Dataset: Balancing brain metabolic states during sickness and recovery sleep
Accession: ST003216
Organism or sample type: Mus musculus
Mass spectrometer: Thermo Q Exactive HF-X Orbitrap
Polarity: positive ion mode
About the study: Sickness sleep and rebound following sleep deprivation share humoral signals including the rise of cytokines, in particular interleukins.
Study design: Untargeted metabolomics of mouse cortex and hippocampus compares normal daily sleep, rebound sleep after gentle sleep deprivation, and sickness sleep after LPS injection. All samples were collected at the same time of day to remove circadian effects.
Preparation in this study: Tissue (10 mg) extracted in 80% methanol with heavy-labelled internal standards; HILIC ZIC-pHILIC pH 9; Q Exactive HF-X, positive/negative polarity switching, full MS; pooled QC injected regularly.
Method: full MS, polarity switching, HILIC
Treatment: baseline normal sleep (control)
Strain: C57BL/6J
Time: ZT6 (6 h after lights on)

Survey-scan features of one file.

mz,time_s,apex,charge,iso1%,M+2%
117.0698,1163,1.5e5,-,-,-
122.0964,1164,5.6e5,-,-,-
193.0971,1165,2.8e5,-,-,-
261.1958,1165,2.0e5,-,-,-
792.6702,1167,1.3e5,-,-,-
181.1698,1168,2.1e5,-,-,-
367.1323,1168,1.5e5,-,-,-
125.1073,1168,1.2e5,-,-,-
195.1127,1169,4.6e5,-,-,-
167.1542,1169,2.0e5,-,-,-
656.5821,1169,1.7e5,-,-,-
136.0757,1169,1.6e5,-,-,-
274.2736,1179,2.2e5,-,-,-
135.1015,1180,3.1e6,-,-,-
194.0845,1180,2.2e6,-,-,-
85.0508,1183,1.7e5,-,-,-
820.7382,1184,1.3e5,-,-,-
808.7379,1184,1.2e5,1,70,-
900.8008,1185,1.5e5,1,73,-
194.0845,1186,2.0e6,-,-,-
794.7228,1186,1.6e5,-,-,-
124.0869,1187,2.9e6,-,-,-
822.7540,1187,1.7e5,-,-,-
874.7849,1187,1.5e5,-,-,-
125.0110,1188,2.6e5,-,-,-
202.1801,1190,5.2e5,-,-,-
902.8162,1191,1.4e6,1,58,-
193.1223,1191,1.4e5,-,-,-
848.7696,1191,1.3e5,-,-,-
876.8007,1192,3.8e5,1,59,-
369.3511,1194,1.5e5,-,-,-
904.8246,1199,3.0e5,-,-,-
850.7853,1200,1.4e5,-,-,-
85.0760,1211,1.3e6,-,-,-
98.0713,1214,7.5e5,-,-,-
140.0818,1214,5.7e5,-,-,-
122.0713,1214,4.1e5,-,-,-
110.0713,1214,4.0e5,-,-,-
112.0869,1214,3.7e5,-,-,-
95.0604,1214,2.7e5,-,-,-
97.0760,1214,2.5e5,-,-,-
138.0662,1214,2.3e5,-,-,-
126.0662,1214,1.8e5,-,-,-
150.0656,1214,1.5e5,-,-,-
194.0845,1225,1.4e6,-,-,-
125.0709,1232,2.2e6,-,-,-
85.0760,1239,8.2e5,-,-,-
214.2527,1244,2.3e5,-,-,-
98.0713,1248,1.9e6,-,-,-
140.0818,1248,1.1e6,-,-,-
112.0869,1248,1.1e6,-,-,-
110.0713,1248,9.7e5,-,-,-
99.0552,1248,8.7e5,-,-,-
84.0556,1248,8.7e5,-,-,-
137.0822,1248,7.2e5,-,-,-
73.0760,1248,7.0e5,-,-,-
97.0760,1248,6.5e5,-,-,-
122.0712,1248,5.9e5,-,-,-
87.0553,1248,4.8e5,-,-,-
76.0393,1248,4.7e5,-,-,-
136.0869,1248,3.8e5,-,-,-
126.0662,1248,3.6e5,-,-,-
152.0818,1248,3.1e5,-,-,-
101.0346,1248,2.9e5,-,-,-
138.0661,1248,2.8e5,-,-,-
131.0815,1248,1.8e5,-,-,-
100.0505,1248,1.6e5,-,-,-
192.1237,1248,1.2e5,-,-,-
194.0845,1249,1.4e6,-,-,-
112.0869,1253,1.3e6,-,-,-
85.0760,1253,1.3e6,-,-,-
98.0713,1253,1.2e6,-,-,-
110.0713,1253,9.1e5,-,-,-
122.0713,1253,7.1e5,-,-,-
97.0760,1253,5.4e5,-,-,-
111.0917,1253,5.2e5,-,-,-
136.0870,1253,3.9e5,-,-,-
109.0760,1253,2.6e5,-,-,-
111.0804,1259,2.2e5,-,-,-
98.0713,1261,1.1e6,-,-,-
112.0869,1261,9.3e5,-,-,-
110.0713,1261,6.5e5,-,-,-
85.0760,1261,5.7e5,-,-,-
122.0713,1261,5.6e5,-,-,-
97.0760,1261,5.6e5,-,-,-
136.0869,1261,3.2e5,-,-,-
163.0979,1261,2.3e5,-,-,-
115.0865,1261,1.4e5,-,-,-
176.0922,1261,1.3e5,-,-,-
194.0845,1262,1.4e6,-,-,-
171.1127,1277,2.3e6,-,-,-
132.1019,1278,1.7e6,-,-,-
217.1070,1279,2.5e6,-,-,-
194.0845,1281,1.6e6,-,-,-
104.0705,1292,2.4e6,-,-,-
98.0712,1292,1.1e6,-,-,-
112.0869,1292,7.8e5,-,-,-
122.0712,1292,3.9e5,-,-,-
111.0916,1292,3.0e5,-,-,-
137.0821,1292,2.7e5,-,-,-
85.0760,1297,2.1e6,-,-,-
194.0845,1297,1.7e6,-,-,-
119.0814,1297,3.7e5,-,-,-
76.0392,1297,3.4e5,-,-,-
101.0345,1297,2.0e5,-,-,-
103.0865,1298,6.1e5,-,-,-
110.0712,1298,4.8e5,-,-,-
115.0865,1298,1.5e5,-,-,-
104.0705,1300,2.2e6,-,-,-
97.0760,1300,5.3e5,-,-,-
111.0916,1300,3.2e5,-,-,-
136.0869,1300,2.7e5,-,-,-
163.0978,1300,2.1e5,-,-,-
194.0845,1301,1.6e6,-,-,-
171.1127,1302,2.7e6,-,-,-
135.1015,1309,2.9e6,-,-,-
101.0346,1309,1.6e5,-,-,-
85.0760,1313,1.6e6,-,-,-
103.0866,1313,3.5e5,-,-,-
176.0929,1313,1.9e5,-,-,-
148.0869,1313,1.6e5,-,-,-
138.1026,1313,1.5e5,-,-,-
115.0502,1313,1.5e5,-,-,-
108.0556,1313,1.3e5,-,-,-
161.0822,1315,1.8e5,-,-,-
164.0818,1315,1.6e5,-,-,-
98.0713,1318,3.0e6,-,-,-
140.0818,1318,1.7e6,-,-,-
73.0760,1318,1.6e6,-,-,-
112.0869,1318,1.1e6,-,-,-
84.0556,1318,9.9e5,-,-,-
137.0822,1318,8.8e5,-,-,-
113.0709,1318,8.2e5,-,-,-
110.0712,1318,7.9e5,-,-,-
97.0760,1318,7.5e5,-,-,-
179.0927,1318,6.9e5,-,-,-
122.0712,1318,6.7e5,-,-,-
165.0771,1318,5.5e5,-,-,-
123.0665,1318,5.4e5,-,-,-
117.0658,1318,4.9e5,-,-,-
154.0975,1318,4.6e5,-,-,-
128.0819,1318,4.5e5,-,-,-
156.0768,1318,4.4e5,-,-,-
152.0818,1318,4.2e5,-,-,-
87.0553,1318,4.1e5,-,-,-
126.0661,1318,4.1e5,-,-,-
125.0822,1318,4.1e5,-,-,-
136.0869,1318,4.0e5,-,-,-
95.0604,1318,4.0e5,-,-,-
138.0662,1318,3.8e5,-,-,-
167.0927,1318,3.8e5,-,-,-
170.0924,1318,3.7e5,-,-,-
89.0709,1318,3.7e5,-,-,-
151.0980,1318,3.7e5,-,-,-
141.0771,1318,3.5e5,-,-,-
155.0927,1318,3.3e5,-,-,-
127.0866,1318,3.2e5,-,-,-
163.0978,1318,3.0e5,-,-,-
102.0662,1318,3.0e5,-,-,-
149.0822,1318,2.9e5,-,-,-
191.0926,1318,2.8e5,-,-,-
129.0658,1318,2.8e5,-,-,-
142.0611,1318,2.8e5,-,-,-
220.1190,1318,2.6e5,-,-,-
139.0978,1318,2.4e5,-,-,-
181.1083,1318,2.4e5,-,-,-
169.1083,1318,2.3e5,-,-,-
100.0393,1318,2.2e5,-,-,-
144.0768,1318,2.2e5,-,-,-
206.1035,1318,2.2e5,-,-,-
143.0816,1318,2.1e5,-,-,-
175.0979,1318,2.1e5,-,-,-
115.0865,1318,2.1e5,-,-,-
131.0815,1318,2.1e5,-,-,-
141.0658,1318,2.0e5,-,-,-
130.0975,1318,1.9e5,-,-,-
184.1080,1318,1.8e5,-,-,-
100.0505,1318,1.6e5,-,-,-
178.1087,1318,1.5e5,-,-,-
150.0661,1318,1.5e5,-,-,-
117.0698,1322,1.2e5,-,-,-
230.2477,1324,1.6e5,-,-,-
194.0845,1325,1.9e6,-,-,-
98.0712,1328,1.1e6,-,-,-
85.0760,1328,9.0e5,-,-,-
110.0712,1328,5.6e5,-,-,-
194.0845,1329,1.9e6,-,-,-
217.1069,1331,2.4e6,-,-,-
104.0705,1335,2.7e6,-,-,-
194.0845,1336,2.1e6,-,-,-
132.1018,1336,1.4e6,-,-,-
98.0712,1337,1.5e6,-,-,-
112.0868,1337,9.7e5,-,-,-
110.0712,1337,5.9e5,-,-,-
122.0712,1337,5.4e5,-,-,-
97.0760,1337,5.0e5,-,-,-
111.0916,1337,3.3e5,-,-,-
137.0821,1337,2.7e5,-,-,-
136.0869,1337,2.6e5,-,-,-
163.0977,1337,2.5e5,-,-,-
